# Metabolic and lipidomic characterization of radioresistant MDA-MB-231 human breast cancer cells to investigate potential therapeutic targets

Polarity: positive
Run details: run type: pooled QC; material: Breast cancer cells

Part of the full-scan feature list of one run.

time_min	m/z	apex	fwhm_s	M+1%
1.81	1009.3	3.3e4	2	-
1.81	810.7	2.4e4	2	-
1.81	1036.6	2.1e4	5	-
1.81	718.7	2.1e4	7	-
1.81	581.0	2.0e4	6	-
1.81	821.4	1.9e4	9	-
1.81	774.0	1.8e4	3	-
1.81	631.1	1.7e4	7	-
1.81	677.1	2.1e4	5	-
1.81	792.5	2.1e4	5	-
1.81	606.5	2.0e4	8	-
1.81	641.6	1.7e4	8	-
1.81	680.0	1.6e4	4	-
1.81	608.7	3.2e4	15	-
1.81	808.5	2.6e4	8	-
1.81	719.3	1.7e4	6	-
1.81	1014.4	3.0e4	7	50
1.81	640.8	2.1e4	4	-
1.81	833.7	2.0e4	4	-
1.81	705.5	1.7e4	5	-
1.81	591.8	1.6e4	4	-
1.82	785.6	3.2e4	2	-
1.82	612.9	2.2e4	3	-
1.82	685.1	2.1e4	9	-
1.82	734.2	1.9e4	2	-
1.82	1071.3	1.8e4	4	-
1.82	783.1	1.7e4	2	-
1.82	820.8	2.2e4	6	-
1.82	1168.4	1.9e4	2	74
1.82	720.9	1.9e4	3	-
1.82	986.1	1.9e4	3	-
1.82	797.4	1.8e4	8	-
1.82	576.8	3.4e4	5	-
1.82	782.7	2.6e4	3	-
1.82	776.1	2.1e4	10	65
1.82	747.4	2.1e4	13	-
1.82	903.4	1.8e4	2	52
1.82	622.9	1.7e4	9	-
1.82	687.6	1.6e4	7	-
1.82	762.0	3.4e4	4	-
